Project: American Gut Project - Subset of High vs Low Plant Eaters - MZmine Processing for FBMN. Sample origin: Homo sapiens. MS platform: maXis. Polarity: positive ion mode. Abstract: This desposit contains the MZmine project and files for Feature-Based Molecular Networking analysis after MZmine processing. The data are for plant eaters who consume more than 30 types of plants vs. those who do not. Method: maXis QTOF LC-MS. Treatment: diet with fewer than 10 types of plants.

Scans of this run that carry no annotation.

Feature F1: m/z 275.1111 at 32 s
81.070 (I=24)
84.078 (I=27)
89.056 (I=31)
95.060 (I=31)
143.001 (I=26)
147.039 (I=21)
163.007 (I=21)
179.928 (I=25)
192.897 (I=31)
217.102 (I=24)
226.080 (I=22)
240.894 (I=23)
250.970 (I=22)
275.111 (I=999)

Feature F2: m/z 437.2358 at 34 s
89.059 (I=18)
120.081 (I=13)
132.961 (I=14)
133.992 (I=10)
151.086 (I=11)
187.083 (I=12)
188.070 (I=10)
252.983 (I=13)
256.038 (I=10)
284.341 (I=12)
293.809 (I=10)
336.949 (I=9)
435.211 (I=11)
437.236 (I=999)

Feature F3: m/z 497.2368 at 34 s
89.058 (I=15)
179.002 (I=15)
231.043 (I=10)
254.128 (I=10)
298.104 (I=15)
437.235 (I=62)
438.235 (I=25)
495.240 (I=476)
497.236 (I=999)

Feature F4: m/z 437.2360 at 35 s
86.097 (I=11)
93.069 (I=10)
132.103 (I=10)
148.059 (I=10)
156.970 (I=10)
179.013 (I=15)
190.011 (I=10)
205.014 (I=10)
265.092 (I=11)
277.000 (I=10)
325.149 (I=14)
394.200 (I=11)
435.229 (I=16)
437.237 (I=999)

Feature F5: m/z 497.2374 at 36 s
220.872 (I=14)
437.238 (I=172)
438.247 (I=21)
461.045 (I=14)
495.144 (I=14)
495.244 (I=604)
497.238 (I=999)

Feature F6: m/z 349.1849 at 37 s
89.058 (I=48)
91.052 (I=25)
133.083 (I=50)
161.966 (I=24)
169.085 (I=28)
206.085 (I=24)
229.019 (I=22)
253.949 (I=24)
258.088 (I=22)
262.808 (I=22)
307.986 (I=23)
327.148 (I=21)
347.177 (I=28)
349.185 (I=999)

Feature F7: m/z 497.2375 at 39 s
126.018 (I=15)
283.126 (I=17)
289.349 (I=21)
420.797 (I=21)
422.397 (I=21)
430.167 (I=17)
437.235 (I=198)
438.236 (I=51)
439.242 (I=29)
451.073 (I=20)
494.271 (I=29)
495.161 (I=48)
495.243 (I=636)
497.238 (I=999)

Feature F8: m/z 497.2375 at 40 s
155.100 (I=23)
178.109 (I=21)
255.040 (I=18)
288.041 (I=24)
359.908 (I=21)
421.221 (I=21)
437.236 (I=219)
438.240 (I=28)
453.109 (I=22)
453.144 (I=25)
494.785 (I=23)
495.172 (I=31)
495.246 (I=801)
497.237 (I=999)

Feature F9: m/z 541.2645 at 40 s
89.059 (I=45)
144.960 (I=20)
312.930 (I=19)
326.103 (I=20)
363.185 (I=19)
376.090 (I=20)
459.289 (I=20)
481.262 (I=220)
482.259 (I=58)
483.272 (I=22)
539.170 (I=24)
539.269 (I=906)
541.265 (I=999)

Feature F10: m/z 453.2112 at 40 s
393.212 (I=85)
394.214 (I=21)
451.123 (I=36)
451.216 (I=811)
453.211 (I=999)

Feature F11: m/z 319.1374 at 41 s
80.054 (I=71)
109.049 (I=58)
133.086 (I=113)
146.093 (I=59)
161.056 (I=58)
177.108 (I=62)
190.081 (I=58)
202.959 (I=65)
234.055 (I=70)
261.123 (I=86)
267.907 (I=70)
279.017 (I=81)
297.134 (I=77)
319.137 (I=999)

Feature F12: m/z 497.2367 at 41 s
89.059 (I=29)
133.085 (I=17)
437.236 (I=106)
453.199 (I=18)
494.277 (I=20)
495.155 (I=30)
495.241 (I=782)
497.236 (I=999)

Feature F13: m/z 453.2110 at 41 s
89.059 (I=24)
120.163 (I=25)
133.087 (I=21)
325.976 (I=21)
326.158 (I=22)
393.211 (I=209)
394.063 (I=21)
394.206 (I=28)
396.051 (I=25)
451.215 (I=999)
453.210 (I=793)

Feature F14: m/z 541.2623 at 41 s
140.073 (I=18)
155.099 (I=19)
157.016 (I=18)
171.059 (I=20)
177.112 (I=22)
235.123 (I=18)
276.833 (I=23)
318.007 (I=19)
475.109 (I=22)
481.261 (I=92)
482.242 (I=22)
497.227 (I=25)
539.268 (I=757)
541.261 (I=999)

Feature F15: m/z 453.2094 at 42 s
133.081 (I=20)
167.048 (I=20)
187.008 (I=21)
235.086 (I=29)
305.162 (I=30)
315.104 (I=20)
393.211 (I=102)
409.171 (I=21)
450.748 (I=28)
451.148 (I=24)
451.215 (I=999)
453.211 (I=783)

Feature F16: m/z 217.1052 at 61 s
81.069 (I=114)
121.063 (I=74)
152.079 (I=65)
157.011 (I=86)
174.015 (I=63)
186.925 (I=72)
200.100 (I=74)
209.999 (I=109)
217.102 (I=999)

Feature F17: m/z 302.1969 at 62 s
102.089 (I=144)
126.136 (I=79)
133.085 (I=205)
167.150 (I=76)
179.121 (I=83)
215.980 (I=76)
231.005 (I=85)
238.097 (I=76)
254.901 (I=85)
257.099 (I=76)
270.033 (I=98)
283.179 (I=181)
295.876 (I=87)
302.196 (I=999)

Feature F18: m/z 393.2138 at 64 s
150.027 (I=137)
162.967 (I=81)
167.032 (I=61)
203.055 (I=74)
227.205 (I=83)
228.120 (I=65)
305.026 (I=65)
325.142 (I=70)
347.194 (I=160)
348.196 (I=103)
361.096 (I=62)
365.200 (I=290)
366.889 (I=59)
393.209 (I=999)

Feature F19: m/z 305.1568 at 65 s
103.078 (I=88)
103.095 (I=85)
132.107 (I=108)
134.971 (I=60)
178.060 (I=63)
220.905 (I=65)
231.016 (I=93)
236.119 (I=70)
264.880 (I=63)
278.040 (I=93)
282.886 (I=165)
285.192 (I=125)
303.149 (I=350)
305.155 (I=999)

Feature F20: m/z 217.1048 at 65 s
121.060 (I=138)
132.959 (I=138)
168.958 (I=123)
173.076 (I=41)
176.980 (I=101)
177.042 (I=123)
181.156 (I=109)
185.047 (I=112)
194.074 (I=109)
217.104 (I=999)

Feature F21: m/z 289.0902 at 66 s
137.134 (I=95)
158.077 (I=90)
164.987 (I=93)
200.840 (I=98)
204.041 (I=90)
226.896 (I=185)
227.199 (I=270)
237.998 (I=95)
243.165 (I=101)
244.021 (I=90)
259.024 (I=95)
264.991 (I=95)
272.701 (I=95)
289.091 (I=999)

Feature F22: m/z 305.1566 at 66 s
116.964 (I=65)
146.996 (I=97)
174.050 (I=78)
193.087 (I=75)
204.893 (I=63)
211.151 (I=68)
219.021 (I=62)
223.989 (I=90)
227.885 (I=62)
249.038 (I=62)
263.905 (I=112)
263.997 (I=80)
289.122 (I=63)
305.155 (I=999)

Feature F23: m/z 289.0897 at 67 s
75.026 (I=62)
79.056 (I=76)
119.088 (I=62)
127.051 (I=64)
155.018 (I=76)
203.022 (I=70)
226.892 (I=146)
228.207 (I=74)
267.022 (I=64)
277.261 (I=113)
282.881 (I=86)
287.108 (I=138)
287.148 (I=101)
289.089 (I=999)

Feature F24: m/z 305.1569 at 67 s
145.093 (I=68)
176.984 (I=83)
179.886 (I=72)
203.974 (I=77)
213.063 (I=85)
216.905 (I=70)
218.885 (I=72)
222.014 (I=68)
227.894 (I=72)
260.126 (I=68)
263.903 (I=66)
281.037 (I=66)
303.142 (I=126)
305.158 (I=999)

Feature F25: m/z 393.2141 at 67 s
124.042 (I=103)
137.062 (I=86)
153.003 (I=88)
156.997 (I=105)
161.130 (I=94)
173.999 (I=101)
201.022 (I=86)
215.033 (I=86)
222.051 (I=101)
277.112 (I=165)
347.186 (I=239)
358.074 (I=92)
391.226 (I=105)
393.211 (I=999)

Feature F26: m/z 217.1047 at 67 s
88.953 (I=67)
95.086 (I=62)
96.066 (I=87)
123.080 (I=69)
133.000 (I=87)
133.930 (I=52)
154.029 (I=121)
181.115 (I=60)
181.147 (I=75)
191.988 (I=96)
198.146 (I=58)
200.073 (I=67)
211.205 (I=83)
217.105 (I=999)

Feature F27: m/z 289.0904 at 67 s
123.084 (I=38)
144.109 (I=40)
180.886 (I=44)
208.883 (I=42)
210.095 (I=39)
213.987 (I=64)
214.086 (I=63)
221.064 (I=40)
231.089 (I=52)
265.099 (I=41)
267.175 (I=47)
279.066 (I=42)
282.885 (I=69)
289.089 (I=999)

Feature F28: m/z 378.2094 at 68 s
109.102 (I=107)
170.000 (I=159)
227.201 (I=105)
270.074 (I=130)
319.143 (I=94)
333.155 (I=155)
335.165 (I=395)
336.165 (I=115)
337.183 (I=284)
349.130 (I=98)
353.180 (I=337)
355.192 (I=999)
356.202 (I=282)
376.173 (I=94)

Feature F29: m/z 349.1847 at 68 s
163.091 (I=81)
176.999 (I=68)
177.044 (I=74)
184.931 (I=67)
230.990 (I=63)
274.886 (I=67)
282.146 (I=74)
282.885 (I=70)
285.118 (I=63)
286.124 (I=96)
291.162 (I=67)
305.051 (I=72)
347.171 (I=117)
349.182 (I=999)

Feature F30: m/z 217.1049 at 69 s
97.990 (I=78)
131.001 (I=52)
143.038 (I=81)
144.080 (I=78)
151.935 (I=65)
154.991 (I=99)
161.098 (I=65)
206.909 (I=58)
206.944 (I=65)
217.104 (I=999)

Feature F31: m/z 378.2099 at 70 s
173.011 (I=142)
185.072 (I=191)
210.936 (I=163)
223.049 (I=131)
227.199 (I=244)
271.100 (I=149)
312.093 (I=138)
335.178 (I=149)
337.180 (I=145)
352.158 (I=135)
352.934 (I=152)
353.184 (I=305)
355.193 (I=999)
378.205 (I=170)

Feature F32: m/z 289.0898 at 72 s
93.056 (I=98)
99.043 (I=124)
141.004 (I=177)
149.001 (I=121)
185.048 (I=92)
218.866 (I=115)
226.891 (I=95)
228.195 (I=138)
231.080 (I=134)
263.923 (I=164)
264.911 (I=111)
271.085 (I=118)
282.883 (I=95)
289.090 (I=999)

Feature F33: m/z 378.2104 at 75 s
126.985 (I=162)
137.005 (I=162)
151.022 (I=173)
187.009 (I=159)
227.200 (I=295)
283.133 (I=166)
291.139 (I=162)
315.173 (I=192)
334.158 (I=217)
335.165 (I=645)
336.171 (I=206)
337.186 (I=262)
338.187 (I=229)
355.194 (I=999)

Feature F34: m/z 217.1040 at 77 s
84.080 (I=143)
113.967 (I=130)
131.971 (I=109)
144.082 (I=143)
189.009 (I=104)
217.104 (I=999)

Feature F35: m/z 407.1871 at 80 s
122.031 (I=101)
153.068 (I=104)
227.139 (I=99)
299.128 (I=99)
330.935 (I=96)
337.094 (I=146)
338.228 (I=117)
339.214 (I=216)
349.194 (I=179)
350.183 (I=165)
359.255 (I=125)
371.083 (I=96)
386.818 (I=107)
407.188 (I=999)

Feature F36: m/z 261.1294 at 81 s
114.961 (I=72)
120.035 (I=78)
142.984 (I=116)
146.996 (I=55)
158.090 (I=51)
174.006 (I=59)
200.153 (I=84)
214.926 (I=70)
232.940 (I=67)
235.045 (I=93)
237.013 (I=135)
237.996 (I=84)
243.950 (I=84)
261.131 (I=999)

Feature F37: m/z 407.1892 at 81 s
90.944 (I=125)
117.946 (I=136)
153.960 (I=99)
262.867 (I=120)
283.264 (I=107)
284.269 (I=130)
325.013 (I=97)
337.201 (I=120)
339.219 (I=107)
347.190 (I=151)
349.187 (I=274)
351.866 (I=102)
399.943 (I=102)
407.185 (I=999)

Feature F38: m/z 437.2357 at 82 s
115.959 (I=121)
119.050 (I=115)
182.003 (I=108)
199.149 (I=108)
315.199 (I=153)
324.894 (I=115)
326.145 (I=127)
377.233 (I=134)
379.143 (I=115)
392.960 (I=124)
410.412 (I=181)
413.109 (I=111)
435.151 (I=121)
437.238 (I=999)

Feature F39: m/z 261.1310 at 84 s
81.033 (I=96)
115.057 (I=105)
157.977 (I=34)
172.948 (I=102)
178.980 (I=86)
189.010 (I=139)
202.138 (I=130)
204.069 (I=111)
229.835 (I=151)
238.874 (I=74)
239.999 (I=59)
261.133 (I=999)

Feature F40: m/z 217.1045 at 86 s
99.046 (I=188)
139.053 (I=120)
144.085 (I=124)
146.958 (I=103)
147.964 (I=128)
158.976 (I=99)
164.929 (I=113)
173.055 (I=89)
173.082 (I=71)
176.984 (I=85)
198.049 (I=57)
202.065 (I=110)
210.999 (I=50)
217.105 (I=999)

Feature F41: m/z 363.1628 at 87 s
84.960 (I=72)
108.087 (I=89)
163.089 (I=83)
166.998 (I=75)
183.055 (I=68)
193.065 (I=75)
259.054 (I=72)
269.081 (I=89)
270.949 (I=95)
301.141 (I=77)
305.155 (I=161)
306.160 (I=87)
330.135 (I=77)
363.161 (I=999)

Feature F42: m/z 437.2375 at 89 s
165.000 (I=85)
230.986 (I=98)
251.049 (I=100)
266.909 (I=98)
326.784 (I=92)
329.173 (I=130)
339.223 (I=92)
339.813 (I=106)
342.762 (I=95)
347.194 (I=214)
355.160 (I=90)
394.312 (I=111)
406.717 (I=92)
437.234 (I=999)

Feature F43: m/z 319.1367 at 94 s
138.056 (I=37)
140.050 (I=42)
158.118 (I=50)
168.097 (I=43)
171.035 (I=62)
192.847 (I=38)
252.092 (I=38)
261.133 (I=142)
266.905 (I=40)
268.924 (I=35)
300.093 (I=54)
300.163 (I=35)
316.228 (I=68)
319.137 (I=999)

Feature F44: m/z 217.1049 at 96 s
95.086 (I=73)
113.962 (I=42)
133.925 (I=89)
153.935 (I=65)
157.002 (I=71)
158.115 (I=58)
160.996 (I=86)
182.214 (I=120)
184.093 (I=131)
193.005 (I=84)
193.142 (I=107)
194.054 (I=112)
198.999 (I=47)
217.105 (I=999)

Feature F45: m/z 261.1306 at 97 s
135.043 (I=35)
141.955 (I=68)
148.068 (I=92)
148.987 (I=117)
162.967 (I=73)
163.039 (I=87)
164.951 (I=114)
182.012 (I=95)
192.973 (I=68)
208.881 (I=84)
232.039 (I=65)
236.967 (I=71)
238.105 (I=71)
261.132 (I=999)

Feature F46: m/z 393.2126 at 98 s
149.025 (I=75)
167.022 (I=27)
167.053 (I=25)
183.019 (I=27)
201.050 (I=24)
251.900 (I=30)
323.151 (I=25)
329.171 (I=81)
330.183 (I=42)
347.188 (I=130)
365.202 (I=44)
374.062 (I=27)
385.790 (I=29)
393.209 (I=999)

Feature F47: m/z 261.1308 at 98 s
85.101 (I=119)
110.100 (I=76)
112.035 (I=108)
129.993 (I=95)
136.041 (I=105)
157.123 (I=81)
160.067 (I=86)
162.092 (I=89)
187.089 (I=89)
190.995 (I=89)
192.889 (I=119)
208.881 (I=76)
209.989 (I=73)
261.133 (I=999)

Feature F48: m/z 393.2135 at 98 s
136.077 (I=30)
149.021 (I=36)
177.056 (I=28)
209.095 (I=34)
307.137 (I=35)
327.160 (I=42)
329.163 (I=30)
347.187 (I=153)
348.186 (I=31)
349.081 (I=31)
365.201 (I=54)
371.188 (I=33)
391.125 (I=32)
393.209 (I=999)

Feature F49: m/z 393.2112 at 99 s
136.079 (I=33)
139.003 (I=31)
167.036 (I=64)
199.177 (I=35)
303.187 (I=39)
327.165 (I=44)
329.172 (I=72)
330.179 (I=57)
347.187 (I=88)
348.196 (I=62)
365.200 (I=86)
366.208 (I=42)
367.199 (I=36)
393.209 (I=999)

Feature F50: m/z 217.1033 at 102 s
89.961 (I=178)
132.992 (I=143)
144.076 (I=138)
146.095 (I=125)
155.073 (I=183)
171.938 (I=89)
173.107 (I=196)
185.914 (I=85)
194.995 (I=152)
217.100 (I=999)

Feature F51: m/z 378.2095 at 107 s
111.026 (I=124)
126.985 (I=105)
141.003 (I=108)
151.021 (I=127)
171.012 (I=108)
257.084 (I=140)
259.942 (I=119)
276.883 (I=157)
282.851 (I=108)
331.213 (I=151)
335.171 (I=230)
337.182 (I=124)
355.198 (I=999)
360.854 (I=116)

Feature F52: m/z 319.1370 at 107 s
81.070 (I=27)
122.058 (I=20)
151.025 (I=26)
190.048 (I=20)
192.104 (I=25)
212.985 (I=20)
252.106 (I=20)
261.036 (I=26)
261.133 (I=100)
283.066 (I=20)
306.375 (I=29)
317.172 (I=27)
317.206 (I=26)
319.137 (I=999)

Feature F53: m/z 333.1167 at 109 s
79.053 (I=140)
118.924 (I=158)
120.081 (I=172)
165.037 (I=183)
175.004 (I=151)
180.870 (I=133)
196.022 (I=162)
198.899 (I=144)
227.202 (I=198)
254.894 (I=147)
271.118 (I=137)
273.091 (I=147)
275.025 (I=129)
333.118 (I=999)

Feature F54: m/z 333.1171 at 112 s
81.067 (I=213)
134.065 (I=153)
187.006 (I=148)
193.939 (I=204)
213.040 (I=176)
226.894 (I=153)
238.931 (I=166)
239.825 (I=190)
243.039 (I=148)
257.095 (I=148)
275.113 (I=143)
311.825 (I=162)
331.232 (I=296)
333.114 (I=999)

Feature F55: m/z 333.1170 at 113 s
84.959 (I=320)
151.992 (I=360)
156.999 (I=390)
175.008 (I=370)
203.003 (I=460)
207.047 (I=330)
212.077 (I=350)
227.199 (I=999)
250.998 (I=300)
258.061 (I=479)
275.105 (I=350)
282.913 (I=290)
283.027 (I=310)
331.193 (I=450)

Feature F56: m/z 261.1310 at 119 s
109.079 (I=120)
120.081 (I=113)
144.044 (I=153)
147.045 (I=100)
169.993 (I=86)
181.019 (I=90)
188.066 (I=123)
193.988 (I=123)
197.073 (I=126)
203.039 (I=83)
232.089 (I=106)
237.948 (I=90)
250.097 (I=106)
261.129 (I=999)

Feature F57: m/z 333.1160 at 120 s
80.057 (I=92)
86.096 (I=97)
131.978 (I=100)
216.974 (I=92)
248.032 (I=100)
254.242 (I=106)
275.111 (I=120)
284.877 (I=120)
288.923 (I=97)
291.031 (I=145)
306.038 (I=103)
331.125 (I=97)
331.232 (I=181)
333.118 (I=999)

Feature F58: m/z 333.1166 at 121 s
118.917 (I=91)
151.096 (I=78)
164.997 (I=91)
177.043 (I=89)
183.042 (I=71)
201.128 (I=80)
225.020 (I=87)
227.194 (I=116)
228.204 (I=80)
275.114 (I=236)
277.089 (I=125)
304.915 (I=89)
328.837 (I=105)
333.115 (I=999)

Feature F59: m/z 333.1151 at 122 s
127.052 (I=87)
128.988 (I=80)
131.975 (I=82)
145.997 (I=80)
149.039 (I=135)
165.978 (I=100)
189.043 (I=92)
216.109 (I=92)
227.200 (I=250)
240.908 (I=82)
247.098 (I=107)
275.115 (I=142)
312.153 (I=80)
333.116 (I=999)

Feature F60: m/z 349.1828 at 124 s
136.996 (I=32)
148.985 (I=44)
177.049 (I=46)
179.003 (I=103)
196.907 (I=29)
201.098 (I=34)
219.035 (I=55)
249.036 (I=114)
261.125 (I=36)
262.025 (I=45)
264.972 (I=46)
292.073 (I=41)
293.070 (I=40)
349.185 (I=999)
